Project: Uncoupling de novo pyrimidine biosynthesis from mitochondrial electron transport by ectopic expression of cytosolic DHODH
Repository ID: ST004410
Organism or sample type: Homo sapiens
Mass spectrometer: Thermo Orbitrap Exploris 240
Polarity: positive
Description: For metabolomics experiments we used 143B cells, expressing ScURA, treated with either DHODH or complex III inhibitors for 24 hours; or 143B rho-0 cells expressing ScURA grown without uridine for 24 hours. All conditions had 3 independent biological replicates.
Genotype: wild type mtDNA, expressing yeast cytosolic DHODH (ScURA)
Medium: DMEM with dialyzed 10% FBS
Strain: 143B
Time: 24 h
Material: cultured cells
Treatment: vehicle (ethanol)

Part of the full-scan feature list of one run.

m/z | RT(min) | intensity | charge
217.120 | 0.41 | 3.1e5 | -
192.124 | 0.41 | 2.5e5 | -
153.114 | 0.41 | 1.5e5 | -
73.076 | 0.41 | 7.1e4 | -
167.129 | 0.41 | 6.9e4 | -
139.098 | 0.41 | 6.5e4 | -
193.107 | 0.41 | 6.4e4 | -
124.087 | 0.44 | 1.2e5 | -
87.092 | 0.54 | 1.9e5 | -
126.103 | 0.54 | 1.1e5 | -
166.107 | 0.57 | 1.2e5 | -
85.076 | 0.62 | 7.3e5 | -
103.087 | 0.62 | 2.8e5 | -
98.071 | 0.62 | 2.6e5 | -
166.975 | 0.77 | 7.7e4 | -
194.085 | 0.79 | 7.1e5 | -
405.200 | 0.79 | 6.5e4 | -
256.059 | 0.80 | 8.1e4 | -
101.071 | 0.85 | 4.2e5 | -
217.107 | 0.88 | 7.3e4 | -
445.165 | 0.90 | 1.4e5 | 1
103.087 | 0.91 | 2.9e5 | -
85.076 | 0.95 | 6.1e5 | -
98.071 | 0.95 | 2.7e5 | -
178.107 | 1.01 | 8.6e4 | -
342.202 | 1.04 | 1.0e5 | -
339.289 | 1.07 | 4.3e5 | -
520.355 | 1.07 | 4.2e5 | -
385.274 | 1.07 | 3.3e5 | -
550.447 | 1.07 | 1.8e5 | -
838.559 | 1.09 | 8.6e5 | 1
740.522 | 1.09 | 4.9e5 | -
475.297 | 1.09 | 4.9e5 | -
788.542 | 1.09 | 3.8e5 | 1
836.544 | 1.09 | 3.7e5 | 1
880.588 | 1.09 | 3.1e5 | -
703.214 | 1.09 | 2.8e5 | -
812.544 | 1.09 | 2.8e5 | 1
884.544 | 1.09 | 2.7e5 | 1
814.559 | 1.09 | 2.6e5 | 1
625.519 | 1.09 | 2.4e5 | 1
642.494 | 1.09 | 2.2e5 | -
504.322 | 1.09 | 2.0e5 | -
810.528 | 1.09 | 1.9e5 | -
672.447 | 1.09 | 1.8e5 | -
686.182 | 1.09 | 1.6e5 | -
74.940 | 1.09 | 1.4e5 | -
627.535 | 1.09 | 1.1e5 | -
626.215 | 1.10 | 9.6e5 | 1
371.101 | 1.10 | 8.7e5 | 1
770.571 | 1.10 | 8.1e5 | -
690.458 | 1.10 | 7.9e5 | 1
830.569 | 1.10 | 7.8e5 | 1
724.528 | 1.10 | 7.8e5 | 1
818.606 | 1.10 | 7.1e5 | 1
750.544 | 1.10 | 6.3e5 | 1
628.195 | 1.10 | 6.3e5 | 1
708.512 | 1.10 | 6.2e5 | -
536.165 | 1.10 | 6.1e5 | -
89.843 | 1.10 | 5.9e5 | -
494.348 | 1.10 | 5.3e5 | -
778.538 | 1.10 | 5.2e5 | 1
720.555 | 1.10 | 5.1e5 | 1
746.484 | 1.10 | 5.1e5 | 1
706.452 | 1.10 | 4.9e5 | 1
790.538 | 1.10 | 4.8e5 | -
717.563 | 1.10 | 4.7e5 | -
480.157 | 1.10 | 4.5e5 | -
419.316 | 1.10 | 4.4e5 | -
858.601 | 1.10 | 4.2e5 | 1
280.162 | 1.10 | 3.7e5 | -
821.625 | 1.10 | 3.4e5 | -
826.595 | 1.10 | 3.3e5 | -
612.163 | 1.10 | 3.2e5 | -
822.601 | 1.10 | 3.2e5 | 1
702.214 | 1.10 | 3.2e5 | -
742.538 | 1.10 | 3.2e5 | 1
445.120 | 1.10 | 2.8e5 | -
97.821 | 1.10 | 2.6e5 | -
113.132 | 1.10 | 2.5e5 | -
438.349 | 1.10 | 2.5e5 | -
429.373 | 1.10 | 2.4e5 | -
701.235 | 1.10 | 2.3e5 | 1
760.513 | 1.10 | 2.0e5 | -
810.551 | 1.10 | 1.7e5 | -
774.543 | 1.10 | 1.5e5 | -
165.054 | 1.10 | 1.4e5 | -
78.616 | 1.10 | 1.4e5 | -
804.554 | 1.12 | 1.0e6 | 1
768.556 | 1.12 | 1.0e6 | 1
554.176 | 1.12 | 7.4e5 | 1
84.397 | 1.12 | 6.7e5 | -
856.585 | 1.12 | 5.9e5 | 1
692.559 | 1.12 | 5.8e5 | 1
71.085 | 1.12 | 5.6e5 | -
463.130 | 1.12 | 5.2e5 | -
854.569 | 1.12 | 4.6e5 | 1
792.555 | 1.12 | 4.5e5 | 1
776.580 | 1.12 | 4.2e5 | 1
389.112 | 1.12 | 4.2e5 | -
297.082 | 1.12 | 4.1e5 | -
226.926 | 1.12 | 3.5e5 | -
764.523 | 1.12 | 3.5e5 | 1
798.564 | 1.12 | 3.5e5 | 1
820.586 | 1.12 | 3.3e5 | 1
538.145 | 1.12 | 3.3e5 | -
89.619 | 1.12 | 3.1e5 | -
81.171 | 1.12 | 3.0e5 | -
89.954 | 1.12 | 3.0e5 | -
700.234 | 1.12 | 3.0e5 | -
775.604 | 1.12 | 2.9e5 | -
729.591 | 1.12 | 2.8e5 | 1
87.064 | 1.12 | 2.7e5 | -
816.591 | 1.12 | 2.6e5 | -
78.280 | 1.12 | 2.5e5 | -
702.507 | 1.12 | 2.4e5 | -
762.528 | 1.12 | 2.4e5 | -
92.510 | 1.12 | 2.3e5 | -
878.575 | 1.12 | 2.3e5 | 1
613.164 | 1.12 | 2.3e5 | -
750.564 | 1.12 | 2.2e5 | -
650.439 | 1.12 | 2.1e5 | -
261.148 | 1.12 | 2.1e5 | -
75.609 | 1.12 | 2.0e5 | -
355.070 | 1.12 | 1.9e5 | -
688.442 | 1.12 | 1.9e5 | -
840.644 | 1.12 | 1.9e5 | -
81.618 | 1.12 | 1.9e5 | -
413.266 | 1.12 | 1.8e5 | -
882.602 | 1.12 | 1.8e5 | -
752.521 | 1.12 | 1.8e5 | -
764.559 | 1.12 | 1.7e5 | -
78.175 | 1.12 | 1.7e5 | -
876.561 | 1.12 | 1.6e5 | -
546.400 | 1.12 | 1.6e5 | -
842.590 | 1.12 | 1.6e5 | -
789.038 | 1.12 | 1.5e5 | 2
189.643 | 1.12 | 1.4e5 | -
89.730 | 1.12 | 1.4e5 | -
244.191 | 1.12 | 1.3e5 | -
722.513 | 1.12 | 1.3e5 | -
823.640 | 1.12 | 1.3e5 | -
468.390 | 1.12 | 1.3e5 | -
86.728 | 1.12 | 1.2e5 | -
655.420 | 1.12 | 1.2e5 | -
73.717 | 1.12 | 9.7e4 | -
754.538 | 1.13 | 9.6e5 | 1
81.507 | 1.13 | 8.2e5 | -
610.184 | 1.13 | 7.4e5 | 1
87.512 | 1.13 | 6.5e5 | -
86.952 | 1.13 | 5.9e5 | -
184.073 | 1.13 | 5.5e5 | -
716.523 | 1.13 | 5.5e5 | 1
797.589 | 1.13 | 5.4e5 | 1
796.586 | 1.13 | 5.3e5 | -
748.529 | 1.13 | 4.6e5 | 1
860.617 | 1.13 | 4.2e5 | -
790.575 | 1.13 | 4.1e5 | 1
783.835 | 1.13 | 4.0e5 | -
371.315 | 1.13 | 3.7e5 | -
391.267 | 1.13 | 3.7e5 | -
78.504 | 1.13 | 3.4e5 | -
824.580 | 1.13 | 3.3e5 | -
84.509 | 1.13 | 3.2e5 | -
637.494 | 1.13 | 2.9e5 | -
90.067 | 1.13 | 2.7e5 | -
538.162 | 1.13 | 2.6e5 | -
738.507 | 1.13 | 2.4e5 | -
87.288 | 1.13 | 2.3e5 | -
774.564 | 1.13 | 2.3e5 | -
223.064 | 1.13 | 2.2e5 | -
532.384 | 1.13 | 1.9e5 | -
87.176 | 1.13 | 1.6e5 | -
818.569 | 1.13 | 1.6e5 | -
85.399 | 1.13 | 1.5e5 | -
87.623 | 1.13 | 1.5e5 | -
84.062 | 1.13 | 1.5e5 | -
84.733 | 1.13 | 1.4e5 | -
82.952 | 1.13 | 1.4e5 | -
403.232 | 1.13 | 1.4e5 | -
183.139 | 1.13 | 1.4e5 | -
190.147 | 1.13 | 1.4e5 | -
423.325 | 1.13 | 1.3e5 | -
79.842 | 1.13 | 1.2e5 | -
85.843 | 1.13 | 1.2e5 | -
88.290 | 1.13 | 1.1e5 | -
770.607 | 1.15 | 1.1e6 | 1
716.559 | 1.15 | 1.1e6 | -
772.620 | 1.15 | 1.0e6 | 1
84.621 | 1.15 | 7.7e5 | -
794.571 | 1.15 | 6.2e5 | 1
820.622 | 1.15 | 6.0e5 | -
690.543 | 1.15 | 5.8e5 | 1
87.176 | 1.15 | 5.3e5 | -
728.522 | 1.15 | 5.3e5 | 1
742.574 | 1.15 | 5.2e5 | 1
692.523 | 1.15 | 4.7e5 | 1
452.337 | 1.15 | 3.6e5 | -
800.616 | 1.15 | 3.4e5 | 1
391.271 | 1.15 | 3.4e5 | -
